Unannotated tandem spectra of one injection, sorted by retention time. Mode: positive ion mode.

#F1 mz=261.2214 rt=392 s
93.0703 100
121.1014 88
107.0858 79
135.1169 72
81.0704 67
95.0859 60
261.2213 59
149.1324 55
79.0548 52
243.2107 49
163.1481 45
67.0549 44
109.1014 32
147.1169 27
145.1012 27
133.1012 26
161.1324 26
119.0857 25
105.0702 23
131.0856 22
69.0705 22
91.0546 21

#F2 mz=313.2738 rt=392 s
57.0706 100
71.0861 77
85.1017 42
95.0859 37
57.0342 33
81.0704 26
83.0860 21
109.1014 20
69.0704 19
67.0548 15
97.1015 12
218.8690 11
313.2736 10
55.0549 9
123.1170 6
225.1276 6
171.0807 5
103.0756 5
89.0602 5
157.0157 5
239.1429 4
308.9002 4

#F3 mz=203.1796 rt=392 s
147.1168 100
203.1795 79
81.0704 52
95.0860 49
109.1014 40
105.0702 38
119.0858 38
133.1012 36
161.1325 25
121.1013 21
107.0858 19
69.0705 13
93.0704 11
123.1170 11
148.1201 8
83.0860 7
67.0549 6
135.1169 6
175.1486 6
55.0548 5
91.0547 5
160.1242 5

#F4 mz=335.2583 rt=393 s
81.0704 100
95.0859 89
67.0549 68
109.1014 52
93.0703 49
121.1014 43
135.1168 43
107.0859 37
149.1325 32
57.0342 32
79.0547 26
261.2216 24
69.0705 23
119.0858 23
335.2599 21
123.1168 20
161.1323 20
147.1169 19
189.0058 17
105.0704 16
83.0859 15
133.1014 15

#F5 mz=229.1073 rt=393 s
85.0288 100
83.0496 71
55.0549 33
101.0600 7
57.0342 5
111.0443 4
109.1013 4
84.0530 3
67.0548 3
86.0320 3
211.0952 2
71.0497 1
59.0500 1
129.0544 1
69.0342 1
56.0584 1

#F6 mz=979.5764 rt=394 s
471.2717 100
251.0888 30
531.2928 28
472.2761 14
532.2971 5
267.0842 3
431.2401 3
269.1003 2
252.0930 1

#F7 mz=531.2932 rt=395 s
471.2723 100
299.1637 22
251.0890 15
472.2751 13
531.2911 11
177.0559 6
161.1327 4
267.0844 4
471.2044 3
83.0497 3
269.0992 3
81.0707 3
105.0703 3
147.1166 3
151.0367 2
95.0858 2
271.8816 2
203.1795 2
284.3258 2
111.8935 2
62.0017 2
176.0722 2

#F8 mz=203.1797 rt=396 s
147.1169 100
203.1795 71
81.0704 48
105.0702 42
95.0859 42
133.1012 39
109.1015 32
119.0858 30
107.0859 21
121.1014 20
161.1324 20
69.0705 15
93.0703 11
123.1170 10
148.1203 8
91.0547 7
175.1483 6
67.0548 5
83.0860 5
135.1168 5
55.0549 4
79.0548 3

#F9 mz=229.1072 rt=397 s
85.0289 100
83.0497 90
55.0550 41
101.0601 8
109.1015 5
57.0343 5
111.0443 4
67.0548 4
86.0322 3
159.1168 3
81.0704 3
84.0528 2
71.0497 2
95.0860 2
173.1323 2
83.0859 1
71.0860 1
145.1010 1

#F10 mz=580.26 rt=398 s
317.1360 100
318.1393 27
467.2884 18
354.2039 13
154.0838 3
336.1935 2
421.2823 2
468.2907 2
285.1092 2
355.2076 1
319.1395 1

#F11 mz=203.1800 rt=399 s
147.1169 100
203.1795 74
81.0704 63
95.0860 45
105.0702 36
133.1012 34
109.1015 33
119.0858 30
161.1326 23
107.0859 22
121.1014 21
69.0705 11
93.0704 9
175.1482 7
123.1169 7
91.0544 7
67.0548 6
148.1202 6
135.1169 5
83.0862 5
79.0548 4
160.1250 4

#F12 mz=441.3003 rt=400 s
137.0598 100
69.0705 97
81.0704 41
83.0860 31
95.0860 29
107.0858 23
109.0652 22
109.1015 20
57.0706 16
121.1013 15
135.1169 13
119.0858 12
123.1170 11
93.0703 11
149.1322 11
55.0550 9
133.1014 9
127.0755 9
189.0909 9
163.1483 9
105.0701 8
159.1167 8

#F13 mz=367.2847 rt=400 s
81.0705 100
95.0860 87
67.0549 65
109.1015 47
69.0706 28
93.0704 24
69.0342 22
123.1170 21
83.0860 21
107.0859 18
121.1015 17
79.0548 16
55.0549 13
97.1016 13
133.1012 12
147.1166 11
87.0446 10
137.1327 10
135.1171 10
57.0706 10
119.0857 9
91.0547 9

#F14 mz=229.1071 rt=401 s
83.0496 100
85.0289 70
55.0550 40
101.0601 7
109.1014 5
111.0443 4
67.0548 4
57.0342 3
84.0531 3
86.0322 2
173.1328 2
95.0861 2
71.0498 2
81.0703 2
83.0860 1
69.0704 1

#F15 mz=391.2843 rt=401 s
153.0182 100
149.0233 63
139.0388 18
71.0861 13
57.0706 11
69.0705 9
64.0888 9
127.0388 6
81.0704 6
155.0340 6
181.0491 6
95.0859 6
165.0544 6
83.0861 5
109.1015 5
55.0550 5
67.0548 4
154.0217 4
97.1015 4
107.0857 3
121.1014 3
93.0705 3

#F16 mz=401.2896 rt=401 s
57.0706 100
71.0861 81
97.0287 77
95.0859 70
85.1016 56
81.0704 45
109.1013 40
83.0861 33
99.0445 23
127.0390 23
283.2626 22
69.0705 22
311.2948 20
97.1017 18
64.0254 17
67.0548 17
123.1169 15
69.0343 12
55.0549 10
312.2979 10
109.0285 9
64.0217 8

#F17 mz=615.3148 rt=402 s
471.2716 100
167.0313 28
269.0992 20
472.2750 10
501.2703 7
65.0145 6
89.0602 6
267.0840 6
354.2032 6
502.2728 4
251.0883 4
188.0685 2
81.0702 2
57.0706 2
119.0857 2
71.0861 2
83.0492 1
69.0702 1
109.1014 1
83.0859 1
114.0913 1
95.0863 1

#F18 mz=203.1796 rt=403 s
203.1795 100
147.1168 81
105.0702 51
95.0859 45
133.1012 42
109.1015 39
81.0704 36
119.0857 35
107.0858 26
121.1013 22
161.1324 22
93.0703 13
69.0705 12
123.1170 11
175.1481 10
91.0547 7
67.0549 6
135.1171 5
83.0860 5
148.1201 5
160.1251 4
79.0547 3

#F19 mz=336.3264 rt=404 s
81.0704 100
95.0859 100
69.0705 75
83.0860 69
109.1014 61
97.1016 56
67.0548 55
57.0706 36
123.1169 36
55.0549 32
93.0703 27
135.1167 24
133.1012 24
121.1013 24
107.0858 19
111.1172 19
71.0861 18
119.0857 18
100.0759 16
147.1169 16
114.0915 15
79.0547 15

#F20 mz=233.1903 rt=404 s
233.1901 100
81.0704 59
215.1796 58
121.1014 57
95.0860 51
67.0549 46
131.0857 41
93.0704 39
135.1169 38
107.0495 36
119.0858 36
107.0859 36
79.0548 34
145.1012 30
109.1016 29
133.1013 28
105.0702 25
91.0547 24
95.0496 24
117.0702 21
69.0705 21
149.0962 21

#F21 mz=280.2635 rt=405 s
81.0704 100
95.0859 96
67.0548 67
109.1014 52
69.0705 41
83.0860 38
123.1169 25
97.1015 24
93.0703 20
55.0549 18
245.2263 18
107.0858 18
121.1013 17
133.1012 17
57.0706 17
263.2368 15
135.1168 15
147.1168 13
137.1324 12
119.0857 11
149.1327 10
161.1325 10

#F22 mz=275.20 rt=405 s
147.1169 100
133.1013 99
275.2005 92
105.0702 90
119.0857 84
91.0547 54
145.1012 33
81.0704 30
159.1169 29
93.0703 28
79.0548 28
107.0859 27
95.0859 26
131.0856 25
161.1325 24
83.0861 20
67.0549 19
55.0549 19
69.0706 19
121.1014 15
257.1896 13
109.1015 12

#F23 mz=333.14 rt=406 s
189.0056 100
174.9900 82
185.0105 53
131.0001 38
203.0211 33
169.0159 31
199.0262 27
177.0206 27
140.9844 26
143.0003 24
191.0361 23
157.0157 23
201.0053 22
155.0000 22
167.0000 22
170.9949 21
183.0311 21
215.0206 20
181.0154 18
211.0265 16
209.0111 16
197.0108 15

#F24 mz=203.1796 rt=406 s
147.1171 100
203.1798 95
133.1014 48
105.0704 46
81.0705 45
95.0861 44
119.0860 40
109.1016 35
161.1328 29
107.0860 26
121.1016 23
69.0706 17
93.0704 14
91.0548 9
123.1172 9
175.1485 8
67.0550 8
83.0862 7
148.1203 6
160.1245 6
135.1170 6
55.0549 4

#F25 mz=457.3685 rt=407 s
251.1643 100
109.1015 38
187.1483 38
145.1013 36
95.0860 35
121.1014 32
261.1849 26
107.0860 24
243.1743 24
123.1172 23
81.0705 22
133.1015 22
177.1640 22
135.1169 17
147.1168 16
205.1584 15
161.1327 15
119.0859 14
111.0444 13
69.0705 12
159.1170 11
149.0961 10

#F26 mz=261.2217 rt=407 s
93.0704 100
107.0859 76
121.1015 62
81.0705 60
79.0548 55
135.1170 49
95.0860 48
261.2216 39
67.0549 36
149.1326 29
243.2109 26
109.1016 24
105.0703 21
145.1013 20
131.0858 20
119.0858 19
133.1014 18
69.0705 17
91.0548 17
163.1483 16
159.1170 16
173.1327 16

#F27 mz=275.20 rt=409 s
147.1169 100
133.1014 94
275.2007 92
105.0703 84
119.0858 68
91.0547 47
145.1013 33
159.1169 28
107.0859 25
93.0704 24
81.0705 23
95.0860 22
161.1326 21
79.0549 21
131.0857 19
67.0549 18
55.0550 18
69.0705 17
83.0861 16
257.1899 14
121.1015 13
109.1015 10

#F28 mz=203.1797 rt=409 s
147.1170 100
203.1797 89
95.0861 53
105.0703 45
133.1014 35
109.1016 34
107.0860 34
81.0705 32
119.0858 31
121.1015 25
161.1326 22
93.0704 13
69.0706 12
123.1171 8
175.1484 8
91.0548 8
148.1203 7
67.0550 6
135.1170 5
83.0861 4
55.0551 3
160.1249 3

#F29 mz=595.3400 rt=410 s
529.2836 100
511.2719 66
531.2991 43
495.2409 35
480.2176 22
496.2480 22
530.2864 16
512.2756 9
532.2986 6
571.3275 5
513.2528 5
513.2808 5
494.2325 2
497.2538 2
481.2196 2
81.0706 2
303.0890 2
114.0917 2
572.3297 1
95.0858 1
321.0997 1
257.0682 1

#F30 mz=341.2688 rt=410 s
341.2662 100
95.0861 43
121.1015 31
109.1015 31
81.0704 28
69.0705 27
107.0858 25
83.0859 21
97.1017 19
147.1171 19
135.1172 18
93.0705 17
57.0706 16
67.0549 15
66.0183 14
71.0863 9
55.0549 9
105.0703 8
123.1171 8
149.1328 8
187.1475 7
133.1014 7

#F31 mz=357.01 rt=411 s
357.0109 100
341.9875 40
340.9935 6
342.9904 3
268.9947 1
313.9923 1
324.9839 1

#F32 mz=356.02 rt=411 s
339.9899 100
356.0168 88
341.9872 62
340.9933 33
266.9969 4
311.9946 3
322.9874 2
268.9936 2
320.0431 1
324.9831 1
313.9924 1

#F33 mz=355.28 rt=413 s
339.9901 100
340.9937 11
95.0858 4
266.9972 4
311.9948 3
81.0696 3
322.9870 2
109.1007 2
121.1006 2
123.1161 2
69.0698 2
97.1009 2

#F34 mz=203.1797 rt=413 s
147.1168 100
203.1794 97
105.0702 82
95.0859 62
133.1012 47
81.0704 45
109.1014 43
119.0857 40
107.0858 34
161.1326 26
121.1013 24
69.0704 16
175.1480 15
93.0703 12
123.1170 9
67.0548 9
91.0546 8
148.1201 6
135.1166 6
83.0858 5
55.0548 4
84.9601 4

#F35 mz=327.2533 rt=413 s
57.0706 100
127.1119 20
109.1015 13
67.0549 8
58.0740 2
59.0499 1

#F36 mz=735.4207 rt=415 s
457.2317 100
735.4200 42
441.2370 15
458.2348 10
679.3552 10
514.2650 7
253.0799 5
513.2580 4
499.2406 4
181.0715 4
717.4072 3
370.1992 3
678.3494 3
237.0846 3
371.2085 3
471.2115 2
400.2071 2
179.0425 2
680.3588 2
122.0572 2
663.3233 2
399.1864 2

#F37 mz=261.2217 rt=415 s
243.2110 100
261.2216 60
121.1015 57
135.1171 51
81.0705 48
93.0704 47
95.0861 44
107.0859 42
163.1483 34
145.1014 32
147.1169 32
159.1170 31
161.1325 31
149.1328 31
173.1326 30
109.1015 29
131.0857 28
133.1013 27
67.0549 26
79.0549 24
119.0859 23
105.0703 21

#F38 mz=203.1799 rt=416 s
203.1797 100
147.1170 96
95.0861 51
81.0705 40
105.0704 37
109.1016 35
107.0860 34
133.1014 34
119.0859 26
121.1015 23
161.1326 20
93.0704 14
69.0705 12
175.1485 10
123.1172 9
148.1206 7
135.1168 7
91.0547 6
67.0548 6
57.0707 5
55.0551 5
83.0861 4

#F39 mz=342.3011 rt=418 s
60.0451 100
86.0605 89
282.2791 28
104.0708 22
95.0859 16
264.2682 16
57.0706 14
71.0861 13
87.0444 12
81.0703 12
102.0552 11
121.1011 9
109.1013 9
93.0701 8
63.9839 8
107.0856 8
67.0549 8
69.0704 7
83.0860 7
84.0450 7
85.1016 7
56.0502 6

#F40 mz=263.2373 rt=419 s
81.0704 100
95.0860 90
67.0549 72
109.1015 54
123.1171 24
93.0703 23
121.1014 22
83.0861 22
69.0705 21
263.2369 20
133.1013 19
245.2266 18
107.0859 16
119.0858 15
57.0707 14
79.0548 14
147.1169 14
135.1169 13
161.1326 13
149.1325 12
97.1016 12
91.0547 12

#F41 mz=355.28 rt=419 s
95.0860 100
81.0705 94
109.1016 62
67.0549 55
121.1015 49
69.0705 49
83.0861 45
355.2823 45
123.1171 40
107.0860 32
97.1017 31
245.2266 30
133.1013 29
135.1170 28
93.0704 28
163.1483 25
149.1325 25
147.1171 24
161.1326 23
57.0707 22
263.2373 22
339.9905 22

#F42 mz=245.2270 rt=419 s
245.2272 100
161.1331 85
133.1017 77
121.1018 65
95.0863 62
147.1173 55
81.0707 54
175.1487 51
93.0706 49
119.0861 44
107.0862 44
67.0551 42
163.1486 41
149.1330 31
91.0550 31
109.1019 29
135.1173 28
105.0705 24
79.0550 24
69.0708 24
189.1644 20
123.1175 18

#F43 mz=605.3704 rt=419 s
253.1232 100
95.0863 98
69.0707 84
81.0706 83
249.1280 76
93.0707 71
107.0861 69
109.1019 66
251.1435 65
211.1120 63
279.1389 62
119.0862 60
133.1018 60
121.1018 58
55.0551 57
69.0343 57
83.0863 52
237.1284 51
67.0551 49
265.1228 48
97.1017 47
105.0705 47

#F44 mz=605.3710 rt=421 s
95.0862 100
69.0707 99
81.0706 93
253.1228 90
107.0862 74
119.0860 72
249.1279 67
83.0863 66
109.1019 65
121.1017 62
93.0705 60
67.0550 57
55.0551 56
105.0705 56
237.1284 56
251.1437 55
133.1018 52
211.1127 51
69.0342 50
145.1016 48
161.0964 46
97.1018 45

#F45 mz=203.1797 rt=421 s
203.1796 100
147.1169 91
95.0860 62
133.1014 47
105.0703 45
109.1015 44
119.0858 36
81.0705 35
161.1326 32
107.0859 32
121.1015 24
93.0704 13
123.1169 12
69.0705 12
175.1480 9
91.0547 8
63.9779 7
135.1169 6
67.0550 6
83.0860 6
148.1205 5
55.0550 5

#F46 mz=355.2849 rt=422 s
355.2822 100
95.0859 87
81.0705 82
67.0549 52
109.1013 51
69.0705 44
83.0860 38
121.1016 37
97.1015 32
93.0703 31
107.0856 29
245.2273 27
123.1170 26
135.1172 24
133.1010 24
161.1321 24
147.1169 23
263.2381 23
149.1322 22
175.1479 22
163.1483 21
137.1326 21

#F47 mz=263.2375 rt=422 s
81.0704 100
95.0859 98
67.0549 73
109.1015 57
121.1014 26
123.1171 24
83.0861 20
93.0703 19
263.2368 19
69.0705 17
245.2263 16
133.1013 16
107.0859 14
57.0706 14
55.0550 13
147.1167 13
161.1326 12
79.0547 12
119.0858 12
149.1329 11
135.1165 10
105.0704 10

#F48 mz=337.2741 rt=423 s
95.0860 100
81.0705 99
67.0549 71
109.1016 59
69.0706 58
83.0861 47
57.0343 28
55.0550 26
123.1171 24
97.1016 22
93.0705 22
121.1015 21
107.0859 17
79.0548 16
133.1014 14
57.0707 14
135.1171 13
176.9854 12
119.0859 12
191.0009 12
147.1168 11
137.1326 11

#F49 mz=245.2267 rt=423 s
245.2265 100
161.1326 89
133.1013 78
121.1014 67
147.1168 65
95.0860 61
81.0705 59
107.0859 48
93.0703 48
119.0858 48
175.1483 46
67.0549 42
163.1482 41
135.1169 39
109.1016 36
149.1327 34
91.0547 30
79.0547 28
189.1637 27
105.0702 25
69.0706 24
123.1172 17

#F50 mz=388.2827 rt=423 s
199.0157 100
388.2820 22
306.2793 20
373.9516 15
63.9650 9
189.1643 5
63.9689 5
83.0109 5
95.0860 5
81.0704 4
119.0854 4
135.1167 2
91.0545 2
121.1015 2
107.0860 2
307.2839 2
191.1799 1
55.0550 1
197.0010 1
328.2629 1
149.1327 1
57.0705 1

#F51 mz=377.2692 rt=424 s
93.0703 100
81.0704 98
95.0860 87
67.0549 84
121.1014 76
107.0859 71
79.0548 69
135.1169 67
149.1326 42
109.1015 41
133.1013 35
89.0602 32
69.0705 31
119.0857 31
91.0547 30
261.2217 30
131.0857 29
105.0703 28
145.1012 26
147.1168 22
83.0861 21
161.1324 21

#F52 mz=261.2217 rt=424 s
93.0704 100
121.1015 83
107.0859 75
81.0705 75
95.0860 65
79.0548 62
135.1170 60
67.0549 51
261.2214 47
149.1325 35
109.1016 34
243.2110 32
105.0703 28
119.0859 28
133.1013 26
91.0547 25
145.1014 25
173.1327 23
69.0706 23
147.1172 21
131.0858 20
159.1170 19

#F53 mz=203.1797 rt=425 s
147.1168 100
203.1795 92
105.0702 52
81.0704 45
95.0859 42
133.1013 42
119.0857 37
109.1015 34
161.1325 27
107.0858 25
121.1014 21
69.0705 15
93.0703 11
123.1170 10
63.9529 7
91.0547 7
175.1483 7
135.1171 6
148.1201 5
67.0547 5
160.1246 5
83.0861 4

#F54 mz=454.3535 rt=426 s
86.0969 100
132.1020 73
249.1484 17
95.0860 16
259.1696 16
109.1015 15
81.0704 10
123.1170 9
133.1045 9
69.0704 8
121.1014 7
87.1001 7
119.0857 7
175.1479 7
93.0703 6
107.0859 6
83.0861 6
157.1013 6
277.1797 6
135.1170 5
147.1166 5
241.1587 5

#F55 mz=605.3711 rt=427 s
81.0706 100
95.0861 98
69.0708 72
107.0862 66
69.0342 59
119.0860 58
67.0551 56
93.0704 55
121.1016 53
83.0862 52
145.1017 50
105.0703 47
109.1017 46
211.1129 46
133.1013 45
161.0962 44
55.0551 43
97.1018 42
131.0857 40
159.1169 38
157.1017 37
263.1431 36

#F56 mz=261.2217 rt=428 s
93.0703 100
243.2106 84
107.0858 83
121.1013 79
81.0704 73
261.2212 71
95.0859 69
79.0548 62
135.1169 61
67.0549 53
149.1323 44
131.0857 41
145.1012 41
109.1014 36
173.1325 34
133.1012 34
159.1167 33
161.1324 33
119.0856 32
147.1169 31
91.0547 28
187.1482 28

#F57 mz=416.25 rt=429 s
165.0546 100
166.0578 14
191.1793 13
189.1637 6
192.1828 3
95.0859 3
163.0389 2
121.1013 2
119.0856 2
135.1167 2
190.1671 1
109.1014 1
107.0858 1

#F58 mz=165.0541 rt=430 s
165.0546 100
115.9643 57
163.0390 46
116.9721 17
113.9639 13
133.9747 6
72.9377 4
109.0651 4
84.9461 3
137.0596 3
81.0704 2
102.9567 2
131.9743 2
147.0440 2
142.9660 1
98.9616 1
79.0549 1
74.9382 1
114.9666 1
83.0132 1
135.1043 1
90.9482 1

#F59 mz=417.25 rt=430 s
165.0546 100
166.0579 64
192.1828 12
191.1797 10
167.0594 10
190.1671 6
189.1637 5
95.0859 4
163.0387 2
135.1168 2
121.1013 2
107.0858 2
193.1864 2
109.1015 2
119.0856 2
81.0704 1
164.0423 1
96.0892 1
136.1202 1
93.0703 1
147.1166 1

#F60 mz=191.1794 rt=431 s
191.1796 100
95.0860 75
121.1014 75
135.1170 67
109.1015 44
107.0859 43
69.0705 27
93.0704 24
149.1326 18
83.0861 17
81.0705 13
97.1016 12
55.0550 8
123.1171 7
67.0549 6
79.0547 5
131.0855 5
133.1013 5
96.0892 5
175.1481 5
147.1166 5
135.0807 4

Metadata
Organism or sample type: Euphorbiaceae
Mass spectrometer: Q-Exactive Plus
Preparation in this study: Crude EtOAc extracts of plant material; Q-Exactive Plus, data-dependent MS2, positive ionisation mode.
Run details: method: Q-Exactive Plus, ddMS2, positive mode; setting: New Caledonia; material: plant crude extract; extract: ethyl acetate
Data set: New Caledonian Euphorbiaceae part1
Keywords: euphorbiaceae, new-caledonia
Repository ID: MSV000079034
